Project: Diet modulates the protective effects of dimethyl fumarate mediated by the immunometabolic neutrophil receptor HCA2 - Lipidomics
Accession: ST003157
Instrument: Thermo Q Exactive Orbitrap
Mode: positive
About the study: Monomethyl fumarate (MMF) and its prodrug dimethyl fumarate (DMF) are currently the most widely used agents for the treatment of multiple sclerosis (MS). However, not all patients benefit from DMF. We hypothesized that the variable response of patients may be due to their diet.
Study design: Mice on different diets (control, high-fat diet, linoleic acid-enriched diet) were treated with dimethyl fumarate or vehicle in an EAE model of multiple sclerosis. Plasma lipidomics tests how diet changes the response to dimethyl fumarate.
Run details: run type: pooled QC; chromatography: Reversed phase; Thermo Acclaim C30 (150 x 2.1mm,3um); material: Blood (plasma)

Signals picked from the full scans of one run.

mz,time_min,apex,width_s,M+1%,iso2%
893.7934,21.63,1.8e6,11,61,-
1977.8027,21.63,1.5e6,16,152,-
1953.7963,21.63,1.2e6,11,-,-
1951.7816,21.63,1.1e6,16,-,-
940.8686,21.63,1.0e6,19,59,-
867.7778,21.67,3.3e6,11,61,-
1277.1893,21.67,3.0e6,11,-,-
914.8543,21.67,2.4e6,14,70,-
1931.7292,21.67,1.6e6,11,77,-
654.6187,21.67,1.5e6,9,-,-
1999.7817,21.67,8.1e5,11,-,-
1947.7547,21.67,7.5e5,14,-,-
744.6639,21.67,7.0e5,11,-,-
608.5695,21.67,6.4e5,22,-,-
1008.8947,21.67,5.6e5,25,-,-
659.5974,21.67,4.7e5,25,-,-
885.7894,21.72,2.5e6,11,-,-
1284.1549,21.72,1.5e6,11,-,-
1010.9091,21.72,6.5e5,22,55,-
905.7577,21.72,3.1e5,24,-,-
989.8511,21.77,1.7e6,11,-,-
945.8231,21.77,4.5e5,11,-,-
1352.2917,21.81,3.0e6,8,90,41
1286.2444,21.81,1.2e6,13,-,-
1968.8169,21.81,1.1e6,10,-,-
858.8277,21.81,8.5e5,10,-,-
926.8194,21.81,5.5e5,16,-,-
1314.2720,21.81,4.6e5,21,-,-
925.8168,21.81,3.6e5,16,-,-
591.5706,21.85,3.5e6,13,44,-
920.8635,21.85,3.1e6,16,71,-
946.8795,21.85,2.8e6,13,64,-
972.8957,21.85,2.8e6,13,62,-
369.3265,21.85,2.3e6,16,-,-
651.6072,21.85,2.2e6,13,46,-
894.8484,21.85,1.8e6,13,69,-
942.8845,21.85,1.6e6,16,-,-
832.8116,21.85,9.3e5,10,-,-
1942.8071,21.85,9.2e5,13,-,-
1352.2106,21.85,5.4e5,13,-,-
2000.7945,21.85,5.2e5,13,142,-
369.3890,21.85,5.2e5,10,-,-
967.8901,21.85,4.6e5,19,-,-
465.4483,21.85,4.5e5,19,-,-
780.7794,21.85,4.3e5,10,-,-
633.6370,21.85,3.5e5,24,-,-
549.5423,21.85,3.2e5,27,-,-
773.7941,21.85,3.0e5,33,-,-
628.3739,21.85,3.0e5,16,-,-
908.7796,21.85,2.8e5,36,-,-
605.6057,21.85,2.7e5,19,-,-
619.6017,21.90,3.6e6,10,42,-
287.2728,21.90,2.6e6,16,18,-
737.6948,21.90,1.9e6,10,70,-
921.8242,21.90,1.7e6,13,40,-
869.7929,21.90,1.7e6,13,61,-
273.2571,21.90,1.5e6,10,-,-
668.6931,21.90,7.6e5,10,-,-
299.2728,21.90,7.0e5,10,-,-
567.5610,21.90,5.5e5,22,-,-
301.2881,21.90,5.0e5,10,-,-
285.2570,21.90,4.7e5,10,-,-
900.8458,21.90,2.9e5,16,-,-
830.8590,21.90,2.4e5,16,-,-
593.5862,21.94,4.5e6,11,42,-
1283.2341,21.94,3.8e6,13,90,-
838.8215,21.94,3.0e6,11,-,-
1299.2511,21.94,2.8e6,11,-,-
993.9380,21.94,2.5e6,8,83,-
617.5861,21.94,2.4e6,11,46,-
895.8088,21.94,2.1e6,14,63,-
2608.4231,21.94,1.8e6,8,-,-
746.6806,21.94,1.5e6,8,-,-
843.7774,21.94,1.3e6,11,52,-
998.9112,21.94,5.8e5,16,82,-
383.3316,21.94,5.3e5,84,-,-
968.8487,21.94,4.8e5,8,-,-
969.9054,21.94,3.2e5,16,-,-
494.4830,21.94,2.6e5,19,-,-
647.5737,21.99,4.2e6,11,49,9
383.3667,21.99,3.4e6,11,28,-
1335.2516,21.99,2.5e6,16,38,-
939.8356,21.99,1.3e6,14,66,-
1338.2050,21.99,1.3e6,11,118,52
1962.7736,21.99,1.2e6,8,-,-
751.6362,21.99,5.1e5,11,-,-
1312.1914,22.03,3.4e6,11,104,54
1281.2218,22.03,2.9e6,11,93,-
1936.7731,22.03,2.1e6,11,135,105
965.8523,22.03,1.7e6,14,61,-
1912.7688,22.03,1.5e6,8,-,-
991.8682,22.03,1.4e6,11,-,-
687.6050,22.03,9.4e5,11,-,-
1012.9273,22.03,7.1e5,16,73,-
1965.7969,22.03,6.3e5,8,50,-
914.8257,22.03,5.2e5,8,-,-
656.6352,22.03,4.1e5,8,-,-
316.1886,22.03,3.9e5,904,-,-
1322.1776,22.03,3.7e5,13,-,-
904.8722,22.03,3.1e5,11,-,-
579.5716,22.03,2.6e5,21,-,-
1286.1788,22.08,2.5e6,11,100,53
948.8990,22.08,1.4e6,13,65,-
1195.1304,22.08,5.2e5,8,-,-
834.8308,22.08,4.6e5,10,-,-
1296.1608,22.08,4.0e5,14,-,-
1353.2301,22.08,3.8e5,14,-,-
882.7638,22.08,3.1e5,22,-,-
861.8510,22.08,2.8e5,10,-,-
886.8637,22.08,2.7e5,10,-,-
661.5921,22.08,2.5e5,10,-,-
973.8591,22.08,2.5e5,10,-,-
413.2666,22.08,1.5e5,885,-,-
880.7498,22.08,1.2e5,15,-,-
922.8834,22.13,1.0e6,15,51,18
974.9145,22.13,9.7e5,15,64,-
970.9205,22.13,5.2e5,12,-,-
953.8553,22.13,5.0e5,12,76,-
1000.9273,22.13,5.0e5,28,74,-
979.8712,22.13,4.2e5,9,63,-
865.8030,22.13,3.6e5,10,-,-
927.8412,22.13,3.6e5,12,78,-
839.7874,22.13,3.6e5,10,-,-
808.8152,22.13,2.4e5,9,-,-
1005.8878,22.13,2.2e5,9,-,-
855.7458,22.13,1.5e5,17,-,-
1346.1802,22.13,1.4e5,11,-,-
548.5071,22.13,1.1e5,245,-,-
502.8905,22.13,8.9e4,224,-,-
897.8304,22.17,3.4e6,11,63,20
892.8753,22.17,2.6e6,11,64,-
923.8463,22.17,2.2e6,12,67,22
918.8905,22.17,1.9e6,15,68,23
944.9056,22.17,1.5e6,14,61,22
949.8614,22.17,1.3e6,11,67,-
647.6372,22.17,6.2e5,11,51,-
595.5971,22.17,2.5e5,9,-,-
1550.4458,22.17,1.1e5,9,68,-
871.8150,22.21,2.0e6,9,-,-
621.6214,22.21,1.0e6,11,40,9
879.8186,22.21,1.6e5,20,-,-
853.8050,22.21,1.5e5,13,54,-
874.8632,22.21,1.3e5,10,-,-
929.9306,22.21,9.3e4,41,69,-
701.6246,22.24,4.2e5,15,53,-
1041.9673,22.24,9.6e4,14,-,-
962.9173,22.26,2.3e6,12,68,26
967.8729,22.26,1.1e6,12,65,22
993.8883,22.26,8.2e5,12,63,22
1019.9034,22.26,3.4e5,12,73,-
1066.9788,22.26,1.4e5,8,-,-
988.9327,22.28,1.8e6,15,69,26
936.9014,22.28,1.4e6,10,66,21
1354.2434,22.28,8.7e5,10,97,50
696.5810,22.28,7.9e5,25,-,-
1014.9481,22.28,7.2e5,12,76,-
941.8576,22.28,5.9e5,10,66,21
1349.2878,22.28,4.1e5,8,105,50
760.8259,22.28,1.0e5,340,-,-
1525.4377,22.28,8.8e4,10,-,-
1323.2749,22.31,4.1e6,8,94,45
1980.8434,22.31,2.4e6,8,142,103
675.6086,22.31,1.2e6,8,51,10
670.6533,22.31,7.5e5,8,51,-
1975.8915,22.31,7.3e5,5,145,102
1306.2475,22.31,6.3e5,8,106,61
1348.1971,22.31,4.4e5,11,106,58
1979.8233,22.31,3.4e5,7,-,-
1953.8149,22.31,2.5e5,8,81,-
911.8463,22.31,2.3e5,10,57,-
2006.8553,22.31,2.2e5,8,137,105
1344.2543,22.31,1.9e5,12,-,-
906.8911,22.31,1.9e5,10,68,-
1040.9634,22.31,1.3e5,15,-,-
1021.9729,22.31,1.2e5,7,-,-
774.8410,22.31,1.1e5,424,-,-
2001.8099,22.31,1.1e5,7,-,-
716.6367,22.31,8.6e4,8,-,-
885.8302,22.34,2.1e5,8,-,-
880.8790,22.34,1.4e5,6,-,-
888.8816,22.34,1.4e5,11,56,-
932.9072,22.34,1.2e5,13,68,-
937.8607,22.34,8.9e4,13,81,-
1263.1959,22.37,9.4e5,8,100,46
1002.9479,22.37,3.0e5,13,66,-
673.6546,22.37,2.0e5,11,52,-
1268.1509,22.37,1.8e5,8,104,-
862.8642,22.37,1.6e5,11,68,-
1028.9641,22.37,1.4e5,9,71,-
893.8354,22.37,1.2e5,11,83,-
951.8788,22.40,7.4e5,13,70,24
946.9235,22.40,6.9e5,14,70,23
976.9325,22.40,5.4e5,9,63,25
950.9174,22.40,4.5e5,13,58,18
981.8893,22.40,2.3e5,11,66,-
955.8729,22.40,2.0e5,13,66,20
867.8207,22.40,1.6e5,11,59,-
647.6383,22.42,6.3e5,12,47,-
972.9383,22.42,3.0e5,15,67,25
977.8934,22.42,2.8e5,14,74,-
